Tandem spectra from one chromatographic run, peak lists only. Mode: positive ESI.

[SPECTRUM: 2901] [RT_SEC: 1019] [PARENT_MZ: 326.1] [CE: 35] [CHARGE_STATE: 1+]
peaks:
    {231.0, 18%}
    {249.1, 10%}
    {273.1, 15%}
    {290.9, 100%}
    {292.0, 5%}

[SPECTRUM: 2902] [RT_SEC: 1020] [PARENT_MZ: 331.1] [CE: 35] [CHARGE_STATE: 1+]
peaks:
    {245.2, 5%}
    {271.1, 6%}
    {287.2, 100%}

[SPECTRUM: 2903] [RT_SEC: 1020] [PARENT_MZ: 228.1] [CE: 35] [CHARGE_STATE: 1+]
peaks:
    {182.1, 7%}
    {187.0, 5%}
    {210.1, 100%}

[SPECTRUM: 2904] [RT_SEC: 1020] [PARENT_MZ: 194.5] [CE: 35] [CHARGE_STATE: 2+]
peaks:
    {138.0, 19%}
    {174.0, 78%}
    {182.9, 100%}

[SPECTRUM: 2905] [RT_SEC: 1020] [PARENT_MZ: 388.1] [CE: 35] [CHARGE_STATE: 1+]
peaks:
    {120.1, 31%}
    {181.1, 12%}
    {212.0, 72%}
    {226.2, 8%}
    {267.3, 9%}
    {278.2, 19%}
    {296.1, 100%}
    {342.4, 29%}
    {344.5, 9%}
    {347.0, 30%}
    {369.4, 31%}
    {370.1, 86%}
    {371.2, 12%}
    {378.5, 8%}

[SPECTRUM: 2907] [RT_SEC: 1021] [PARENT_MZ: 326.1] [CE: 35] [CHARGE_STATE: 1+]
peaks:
    {231.0, 20%}
    {249.1, 11%}
    {273.0, 15%}
    {290.9, 100%}
    {292.0, 5%}

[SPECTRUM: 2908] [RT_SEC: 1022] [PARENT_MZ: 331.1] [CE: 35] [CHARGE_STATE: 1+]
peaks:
    {227.1, 4%}
    {245.2, 6%}
    {271.1, 6%}
    {287.2, 100%}

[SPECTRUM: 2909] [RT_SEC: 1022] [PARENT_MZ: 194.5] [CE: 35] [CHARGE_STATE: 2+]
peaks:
    {138.1, 14%}
    {174.0, 83%}
    {182.9, 100%}

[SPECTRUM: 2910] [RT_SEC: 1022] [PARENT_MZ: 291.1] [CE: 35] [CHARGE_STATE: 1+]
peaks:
    {127.1, 37%}
    {189.1, 4%}
    {218.0, 5%}
    {219.1, 9%}
    {231.0, 100%}
    {233.2, 5%}
    {261.2, 6%}
    {271.5, 7%}
    {272.4, 11%}
    {273.1, 74%}
    {274.2, 11%}
    {275.3, 7%}
    {282.0, 4%}

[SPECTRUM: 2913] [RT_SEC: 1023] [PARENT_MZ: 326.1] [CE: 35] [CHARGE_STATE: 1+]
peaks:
    {231.0, 19%}
    {248.9, 13%}
    {273.0, 14%}
    {290.9, 100%}
    {292.0, 5%}

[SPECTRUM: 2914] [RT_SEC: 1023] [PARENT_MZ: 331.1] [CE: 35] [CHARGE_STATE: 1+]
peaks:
    {245.2, 8%}
    {271.1, 6%}
    {287.2, 100%}

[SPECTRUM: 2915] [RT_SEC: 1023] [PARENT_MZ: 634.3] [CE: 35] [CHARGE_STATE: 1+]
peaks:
    {401.2, 15%}
    {472.2, 17%}
    {480.1, 35%}
    {501.4, 16%}
    {502.6, 34%}
    {549.6, 16%}
    {588.2, 29%}
    {590.1, 59%}
    {598.5, 54%}
    {601.4, 18%}
    {602.1, 29%}
    {606.8, 34%}
    {614.4, 43%}
    {616.4, 100%}

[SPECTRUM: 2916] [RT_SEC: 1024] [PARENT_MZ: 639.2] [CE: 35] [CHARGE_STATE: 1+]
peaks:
    {287.2, 9%}
    {329.3, 5%}
    {331.3, 97%}
    {347.1, 12%}
    {373.2, 100%}
    {482.3, 4%}
    {483.1, 5%}
    {484.3, 7%}
    {485.1, 9%}
    {509.2, 11%}
    {551.2, 60%}
    {553.1, 10%}
    {579.0, 6%}
    {594.9, 24%}

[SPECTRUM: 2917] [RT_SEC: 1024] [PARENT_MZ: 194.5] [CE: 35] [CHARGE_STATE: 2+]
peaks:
    {138.1, 12%}
    {174.0, 73%}
    {182.9, 100%}

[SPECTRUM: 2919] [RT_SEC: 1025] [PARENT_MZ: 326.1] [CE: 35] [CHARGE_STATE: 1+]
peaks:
    {231.0, 18%}
    {249.0, 14%}
    {273.0, 15%}
    {291.0, 100%}

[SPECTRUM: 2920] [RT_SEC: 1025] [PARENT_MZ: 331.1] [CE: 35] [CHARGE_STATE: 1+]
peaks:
    {227.1, 4%}
    {245.2, 7%}
    {271.1, 7%}
    {287.2, 100%}

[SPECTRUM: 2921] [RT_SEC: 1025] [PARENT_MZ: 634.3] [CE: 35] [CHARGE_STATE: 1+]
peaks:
    {458.3, 23%}
    {480.5, 24%}
    {502.0, 42%}
    {505.1, 24%}
    {571.7, 24%}
    {575.8, 29%}
    {590.4, 29%}
    {591.8, 25%}
    {598.3, 34%}
    {614.3, 35%}
    {615.9, 100%}
    {616.9, 34%}
    {621.7, 25%}
    {625.0, 36%}

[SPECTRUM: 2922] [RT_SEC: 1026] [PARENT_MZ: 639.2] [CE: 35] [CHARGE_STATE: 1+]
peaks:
    {331.2, 100%}
    {347.3, 14%}
    {373.3, 100%}
    {483.5, 9%}
    {484.5, 27%}
    {509.1, 20%}
    {551.1, 82%}
    {553.2, 20%}
    {594.8, 29%}
    {595.5, 15%}
    {607.2, 9%}
    {619.1, 10%}
    {621.3, 18%}
    {629.7, 12%}

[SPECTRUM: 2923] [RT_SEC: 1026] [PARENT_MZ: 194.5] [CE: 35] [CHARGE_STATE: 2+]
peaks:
    {138.1, 15%}
    {174.0, 82%}
    {182.8, 100%}

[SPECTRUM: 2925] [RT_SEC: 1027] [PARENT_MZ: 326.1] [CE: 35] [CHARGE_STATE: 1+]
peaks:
    {231.0, 18%}
    {249.0, 12%}
    {273.0, 13%}
    {290.9, 100%}
    {292.1, 5%}

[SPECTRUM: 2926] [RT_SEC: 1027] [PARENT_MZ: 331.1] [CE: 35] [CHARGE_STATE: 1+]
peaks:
    {227.2, 4%}
    {245.2, 7%}
    {271.2, 6%}
    {287.2, 100%}

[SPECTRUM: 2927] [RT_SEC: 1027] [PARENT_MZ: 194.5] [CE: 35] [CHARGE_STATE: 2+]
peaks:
    {138.1, 23%}
    {174.1, 84%}
    {182.8, 100%}

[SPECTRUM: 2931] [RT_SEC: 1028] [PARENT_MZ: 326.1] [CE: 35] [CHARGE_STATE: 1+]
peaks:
    {231.0, 19%}
    {248.9, 15%}
    {273.1, 14%}
    {290.9, 100%}
    {292.0, 5%}

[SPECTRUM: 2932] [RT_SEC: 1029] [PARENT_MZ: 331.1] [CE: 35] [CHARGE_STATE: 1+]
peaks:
    {227.1, 4%}
    {245.3, 8%}
    {271.1, 5%}
    {287.2, 100%}

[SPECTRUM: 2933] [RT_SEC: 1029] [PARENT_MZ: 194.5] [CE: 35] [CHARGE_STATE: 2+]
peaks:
    {138.1, 54%}
    {174.1, 88%}
    {182.9, 100%}

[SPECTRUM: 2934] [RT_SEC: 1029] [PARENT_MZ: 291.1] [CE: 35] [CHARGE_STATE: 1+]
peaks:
    {127.0, 11%}
    {188.1, 10%}
    {219.1, 6%}
    {231.1, 33%}
    {245.2, 10%}
    {247.1, 7%}
    {249.1, 10%}
    {260.6, 7%}
    {262.4, 6%}
    {271.1, 19%}
    {273.1, 100%}
    {274.2, 22%}
    {275.4, 15%}
    {277.2, 7%}

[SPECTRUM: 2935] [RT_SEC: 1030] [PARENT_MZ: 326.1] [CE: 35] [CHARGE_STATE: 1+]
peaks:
    {231.0, 10%}
    {232.1, 18%}
    {249.1, 7%}
    {250.0, 10%}
    {273.4, 6%}
    {274.2, 17%}
    {281.3, 5%}
    {283.5, 4%}
    {291.1, 25%}
    {292.0, 100%}
    {309.2, 13%}

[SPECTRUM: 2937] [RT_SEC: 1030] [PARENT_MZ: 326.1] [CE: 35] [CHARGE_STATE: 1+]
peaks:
    {231.0, 17%}
    {248.9, 14%}
    {273.0, 14%}
    {290.9, 100%}
    {292.0, 5%}

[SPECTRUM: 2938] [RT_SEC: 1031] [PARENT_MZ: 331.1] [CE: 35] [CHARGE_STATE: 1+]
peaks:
    {227.2, 5%}
    {245.2, 7%}
    {271.2, 6%}
    {287.2, 100%}
    {313.2, 6%}

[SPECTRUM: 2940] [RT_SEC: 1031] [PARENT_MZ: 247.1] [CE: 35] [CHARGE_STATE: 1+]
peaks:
    {144.1, 100%}
    {201.1, 4%}
    {229.1, 50%}

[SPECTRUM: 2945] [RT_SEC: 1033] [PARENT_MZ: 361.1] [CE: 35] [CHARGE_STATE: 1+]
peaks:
    {275.2, 4%}
    {317.2, 100%}

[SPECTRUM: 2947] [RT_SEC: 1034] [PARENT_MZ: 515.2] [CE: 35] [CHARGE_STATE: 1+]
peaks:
    {272.2, 8%}
    {304.2, 11%}
    {306.1, 5%}
    {354.1, 33%}
    {356.1, 14%}
    {373.1, 6%}
    {383.2, 9%}
    {483.1, 100%}
    {497.1, 34%}
    {498.3, 11%}

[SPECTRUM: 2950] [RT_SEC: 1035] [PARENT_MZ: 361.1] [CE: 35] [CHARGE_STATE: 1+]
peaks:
    {275.2, 5%}
    {317.2, 100%}

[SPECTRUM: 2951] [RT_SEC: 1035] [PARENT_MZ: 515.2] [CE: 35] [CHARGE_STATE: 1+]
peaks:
    {272.1, 8%}
    {304.1, 9%}
    {306.3, 5%}
    {354.1, 33%}
    {356.2, 17%}
    {373.3, 7%}
    {383.3, 7%}
    {483.1, 100%}
    {496.4, 6%}
    {497.2, 29%}
    {498.2, 13%}

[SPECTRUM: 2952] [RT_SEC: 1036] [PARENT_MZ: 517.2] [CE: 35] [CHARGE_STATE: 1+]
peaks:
    {212.3, 4%}
    {272.2, 5%}
    {274.2, 12%}
    {289.1, 5%}
    {306.1, 16%}
    {324.2, 5%}
    {343.3, 5%}
    {356.1, 50%}
    {375.2, 6%}
    {385.2, 9%}
    {485.2, 100%}
    {499.1, 33%}
    {500.3, 13%}

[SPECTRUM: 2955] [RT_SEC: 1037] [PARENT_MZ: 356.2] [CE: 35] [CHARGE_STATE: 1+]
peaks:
    {175.1, 5%}
    {181.3, 11%}
    {213.0, 8%}
    {231.0, 52%}
    {249.0, 18%}
    {302.9, 85%}
    {310.2, 4%}
    {311.2, 6%}
    {320.1, 11%}
    {320.9, 100%}
    {337.1, 16%}
    {338.0, 9%}
    {338.9, 73%}
    {346.3, 4%}

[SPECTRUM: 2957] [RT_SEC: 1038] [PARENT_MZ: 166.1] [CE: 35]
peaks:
    {120.0, 100%}
    {124.2, 4%}
    {149.0, 6%}

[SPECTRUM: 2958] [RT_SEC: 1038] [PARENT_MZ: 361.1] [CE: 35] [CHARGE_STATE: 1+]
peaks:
    {317.2, 100%}
    {343.1, 7%}

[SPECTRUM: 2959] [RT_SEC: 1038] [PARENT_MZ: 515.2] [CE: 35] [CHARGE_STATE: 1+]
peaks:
    {304.2, 12%}
    {354.0, 33%}
    {356.2, 17%}
    {373.3, 7%}
    {383.2, 10%}
    {454.3, 9%}
    {469.2, 7%}
    {471.3, 22%}
    {482.6, 13%}
    {483.3, 100%}
    {495.3, 9%}
    {496.6, 14%}
    {497.3, 23%}
    {498.3, 15%}

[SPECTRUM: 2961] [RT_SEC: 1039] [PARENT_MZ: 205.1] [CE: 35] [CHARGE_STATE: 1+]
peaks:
    {188.1, 100%}
    {189.1, 8%}

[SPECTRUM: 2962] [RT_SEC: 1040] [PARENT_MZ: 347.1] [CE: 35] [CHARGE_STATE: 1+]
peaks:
    {329.2, 100%}
    {347.2, 11%}

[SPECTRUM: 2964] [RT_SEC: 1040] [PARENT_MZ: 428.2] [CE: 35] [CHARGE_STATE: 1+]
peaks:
    {184.1, 5%}
    {245.2, 13%}
    {289.1, 35%}
    {307.1, 100%}
    {365.2, 5%}
    {382.2, 7%}
    {410.3, 10%}

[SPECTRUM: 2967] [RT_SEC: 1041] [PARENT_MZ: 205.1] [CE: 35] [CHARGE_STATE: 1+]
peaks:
    {188.1, 100%}
    {189.1, 7%}

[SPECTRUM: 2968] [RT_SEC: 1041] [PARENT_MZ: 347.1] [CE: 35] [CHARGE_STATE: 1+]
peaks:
    {329.2, 100%}
    {347.2, 11%}

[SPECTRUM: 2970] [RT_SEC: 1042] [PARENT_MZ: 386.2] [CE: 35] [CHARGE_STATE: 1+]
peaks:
    {145.0, 7%}
    {163.0, 15%}
    {217.0, 4%}
    {236.9, 50%}
    {259.0, 34%}
    {277.1, 9%}
    {294.9, 100%}
    {332.7, 6%}
    {368.6, 24%}

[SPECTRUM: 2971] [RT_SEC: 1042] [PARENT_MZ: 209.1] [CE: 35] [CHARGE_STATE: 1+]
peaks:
    {149.2, 27%}
    {150.2, 6%}
    {192.2, 100%}

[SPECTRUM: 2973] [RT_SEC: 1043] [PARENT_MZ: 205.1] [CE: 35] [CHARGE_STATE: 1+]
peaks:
    {188.1, 100%}
    {189.1, 9%}

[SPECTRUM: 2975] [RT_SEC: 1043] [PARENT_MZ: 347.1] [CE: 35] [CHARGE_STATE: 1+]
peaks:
    {329.2, 100%}
    {347.2, 11%}

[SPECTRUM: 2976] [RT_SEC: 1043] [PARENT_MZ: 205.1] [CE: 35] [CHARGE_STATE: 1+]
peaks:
    {189.1, 100%}

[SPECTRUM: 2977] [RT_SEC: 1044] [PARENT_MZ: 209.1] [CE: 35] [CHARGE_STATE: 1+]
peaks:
    {149.2, 28%}
    {150.1, 6%}
    {192.2, 100%}

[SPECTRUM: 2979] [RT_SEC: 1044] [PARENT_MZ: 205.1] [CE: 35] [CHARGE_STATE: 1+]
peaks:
    {188.1, 100%}
    {189.1, 9%}

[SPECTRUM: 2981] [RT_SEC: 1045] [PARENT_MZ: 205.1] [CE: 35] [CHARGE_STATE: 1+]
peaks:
    {188.3, 4%}
    {189.1, 100%}

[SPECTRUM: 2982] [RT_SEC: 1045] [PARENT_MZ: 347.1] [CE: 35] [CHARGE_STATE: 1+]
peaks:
    {329.2, 100%}
    {347.1, 9%}

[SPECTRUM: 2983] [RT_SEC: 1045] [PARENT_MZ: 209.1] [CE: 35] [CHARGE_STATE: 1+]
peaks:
    {149.1, 27%}
    {150.2, 6%}
    {192.2, 100%}

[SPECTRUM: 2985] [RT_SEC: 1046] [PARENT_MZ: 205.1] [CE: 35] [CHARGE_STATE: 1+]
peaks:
    {188.1, 100%}
    {189.1, 9%}

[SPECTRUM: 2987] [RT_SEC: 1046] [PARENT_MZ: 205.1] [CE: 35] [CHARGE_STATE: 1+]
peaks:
    {189.1, 100%}

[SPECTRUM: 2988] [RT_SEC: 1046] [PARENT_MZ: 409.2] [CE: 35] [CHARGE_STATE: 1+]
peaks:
    {188.1, 30%}
    {205.1, 100%}

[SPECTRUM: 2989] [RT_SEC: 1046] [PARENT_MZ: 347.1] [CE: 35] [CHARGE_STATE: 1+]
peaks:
    {329.2, 100%}
    {347.2, 11%}

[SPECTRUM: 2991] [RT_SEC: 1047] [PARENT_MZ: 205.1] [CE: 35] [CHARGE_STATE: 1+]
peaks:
    {188.1, 100%}
    {189.1, 7%}

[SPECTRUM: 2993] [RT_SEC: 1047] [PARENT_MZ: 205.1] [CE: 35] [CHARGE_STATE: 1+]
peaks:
    {189.1, 100%}

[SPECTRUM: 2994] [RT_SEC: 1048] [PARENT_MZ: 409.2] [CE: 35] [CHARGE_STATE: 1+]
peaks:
    {188.1, 30%}
    {205.1, 100%}

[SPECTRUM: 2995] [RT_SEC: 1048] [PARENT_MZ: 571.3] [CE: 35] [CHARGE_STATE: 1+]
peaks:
    {188.1, 49%}
    {205.1, 100%}

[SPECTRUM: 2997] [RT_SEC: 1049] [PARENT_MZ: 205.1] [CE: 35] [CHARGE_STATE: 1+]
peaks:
    {188.1, 100%}
    {189.1, 9%}

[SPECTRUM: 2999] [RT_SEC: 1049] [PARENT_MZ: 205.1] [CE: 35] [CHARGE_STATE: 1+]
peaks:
    {189.1, 100%}

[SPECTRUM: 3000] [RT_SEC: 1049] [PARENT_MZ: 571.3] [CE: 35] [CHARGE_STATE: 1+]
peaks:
    {188.1, 48%}
    {205.1, 100%}

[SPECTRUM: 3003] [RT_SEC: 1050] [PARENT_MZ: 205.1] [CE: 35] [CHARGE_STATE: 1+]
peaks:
    {188.1, 100%}
    {189.1, 9%}

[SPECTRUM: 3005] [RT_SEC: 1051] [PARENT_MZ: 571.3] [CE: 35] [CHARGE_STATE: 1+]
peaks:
    {188.0, 48%}
    {205.1, 100%}

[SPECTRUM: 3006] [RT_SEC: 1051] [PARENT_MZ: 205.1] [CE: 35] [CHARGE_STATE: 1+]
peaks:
    {188.2, 5%}
    {189.1, 100%}

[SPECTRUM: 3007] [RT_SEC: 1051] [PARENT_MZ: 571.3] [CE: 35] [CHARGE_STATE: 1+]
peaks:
    {188.1, 46%}
    {189.1, 38%}
    {205.2, 100%}
    {206.1, 61%}

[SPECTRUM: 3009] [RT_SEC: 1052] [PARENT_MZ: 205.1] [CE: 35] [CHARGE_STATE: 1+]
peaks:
    {188.1, 100%}
    {189.1, 8%}

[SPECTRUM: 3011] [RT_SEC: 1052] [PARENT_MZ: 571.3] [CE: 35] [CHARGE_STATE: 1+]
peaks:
    {188.1, 45%}
    {205.1, 100%}

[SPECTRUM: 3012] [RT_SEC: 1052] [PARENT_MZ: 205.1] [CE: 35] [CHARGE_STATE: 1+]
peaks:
    {188.2, 5%}
    {189.1, 100%}

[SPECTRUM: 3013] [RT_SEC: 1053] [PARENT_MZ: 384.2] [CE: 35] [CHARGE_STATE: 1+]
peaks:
    {121.1, 17%}
    {123.2, 5%}
    {167.1, 49%}
    {169.1, 6%}
    {185.1, 68%}
    {187.1, 45%}
    {205.0, 100%}
    {222.1, 11%}
    {329.1, 18%}
    {348.5, 6%}
    {349.1, 49%}
    {366.9, 43%}

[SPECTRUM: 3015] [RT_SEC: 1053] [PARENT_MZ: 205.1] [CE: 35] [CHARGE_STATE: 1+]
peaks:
    {188.1, 100%}
    {189.1, 7%}

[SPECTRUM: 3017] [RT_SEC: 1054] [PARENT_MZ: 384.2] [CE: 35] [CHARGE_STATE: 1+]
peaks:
    {121.2, 15%}
    {123.2, 5%}
    {167.0, 47%}
    {169.0, 8%}
    {185.0, 67%}
    {187.1, 50%}
    {205.0, 100%}
    {222.1, 13%}
    {329.0, 19%}
    {348.9, 57%}
    {363.3, 6%}
    {365.6, 6%}
    {366.4, 13%}
    {367.0, 36%}

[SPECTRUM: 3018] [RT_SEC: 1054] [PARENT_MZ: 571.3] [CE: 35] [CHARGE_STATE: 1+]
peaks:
    {188.1, 47%}
    {205.1, 100%}
    {527.3, 5%}

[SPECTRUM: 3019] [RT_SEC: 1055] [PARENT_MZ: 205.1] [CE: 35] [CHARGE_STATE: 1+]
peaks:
    {188.2, 6%}
    {189.1, 100%}

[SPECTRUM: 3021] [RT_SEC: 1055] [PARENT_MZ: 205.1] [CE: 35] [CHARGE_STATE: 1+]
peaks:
    {188.1, 100%}
    {189.2, 9%}

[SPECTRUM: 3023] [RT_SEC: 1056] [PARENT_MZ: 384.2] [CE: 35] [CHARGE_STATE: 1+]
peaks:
    {121.1, 14%}
    {167.1, 57%}
    {185.0, 70%}
    {187.0, 50%}
    {205.0, 100%}
    {222.1, 8%}
    {319.3, 9%}
    {329.2, 17%}
    {348.5, 10%}
    {349.1, 49%}
    {352.2, 10%}
    {363.2, 41%}
    {364.3, 16%}
    {366.7, 74%}

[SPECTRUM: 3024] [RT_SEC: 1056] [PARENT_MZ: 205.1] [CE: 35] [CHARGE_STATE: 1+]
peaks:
    {188.1, 4%}
    {189.1, 100%}

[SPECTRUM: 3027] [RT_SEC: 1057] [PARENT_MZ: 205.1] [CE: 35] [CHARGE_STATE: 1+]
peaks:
    {188.1, 100%}
    {189.1, 7%}

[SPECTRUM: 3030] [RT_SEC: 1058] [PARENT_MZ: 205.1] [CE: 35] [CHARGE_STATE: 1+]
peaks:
    {188.2, 5%}
    {189.1, 100%}

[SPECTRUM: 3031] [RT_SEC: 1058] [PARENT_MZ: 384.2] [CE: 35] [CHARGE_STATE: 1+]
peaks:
    {167.0, 38%}
    {185.2, 55%}
    {187.1, 37%}
    {205.0, 100%}
    {222.2, 15%}
    {329.2, 17%}
    {338.2, 26%}
    {346.8, 15%}
    {349.1, 52%}
    {352.2, 22%}
    {363.2, 36%}
    {364.3, 45%}
    {366.2, 41%}
    {366.9, 56%}

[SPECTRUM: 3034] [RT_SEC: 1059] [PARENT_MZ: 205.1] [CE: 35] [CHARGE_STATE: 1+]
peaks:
    {188.1, 100%}

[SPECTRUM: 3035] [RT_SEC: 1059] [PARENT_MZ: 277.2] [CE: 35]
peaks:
    {114.1, 18%}
    {115.1, 7%}
    {147.1, 5%}
    {217.2, 21%}
    {218.2, 6%}
    {260.2, 100%}

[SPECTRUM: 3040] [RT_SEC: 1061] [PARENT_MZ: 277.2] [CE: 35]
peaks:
    {114.1, 18%}
    {115.1, 6%}
    {147.1, 5%}
    {217.2, 22%}
    {218.3, 6%}
    {260.2, 100%}

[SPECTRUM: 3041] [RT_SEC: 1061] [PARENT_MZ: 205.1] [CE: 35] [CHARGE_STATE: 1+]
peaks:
    {188.1, 100%}

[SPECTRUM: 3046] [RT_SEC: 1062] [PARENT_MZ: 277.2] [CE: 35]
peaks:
    {114.1, 22%}
    {115.0, 8%}
    {147.1, 6%}
    {217.2, 21%}
    {218.3, 6%}
    {235.1, 4%}
    {260.2, 100%}

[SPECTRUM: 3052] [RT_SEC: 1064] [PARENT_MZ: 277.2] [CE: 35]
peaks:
    {114.1, 19%}
    {115.1, 7%}
    {147.0, 5%}
    {217.2, 22%}
    {218.2, 6%}
    {260.1, 100%}

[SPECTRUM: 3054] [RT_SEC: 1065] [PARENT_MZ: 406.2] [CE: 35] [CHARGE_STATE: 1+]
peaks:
    {127.0, 5%}
    {145.1, 8%}
    {163.0, 14%}
    {217.0, 16%}
    {223.1, 5%}
    {241.2, 12%}
    {257.0, 5%}
    {259.0, 50%}
    {274.1, 9%}
    {277.0, 28%}
    {288.4, 7%}
    {294.9, 100%}
    {361.2, 6%}
    {362.2, 18%}

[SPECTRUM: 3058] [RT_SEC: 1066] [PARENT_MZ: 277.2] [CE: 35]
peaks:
    {114.1, 20%}
    {115.1, 8%}
    {147.0, 5%}
    {217.2, 21%}
    {218.1, 7%}
    {260.2, 100%}

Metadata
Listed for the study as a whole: Medicago truncatula, blank sample
Mass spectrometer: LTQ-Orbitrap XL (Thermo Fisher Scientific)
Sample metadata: cultivar: Jemalong A17; organism: Medicago truncatula; tissue: shoot; treatment: 18O-labeled
Title: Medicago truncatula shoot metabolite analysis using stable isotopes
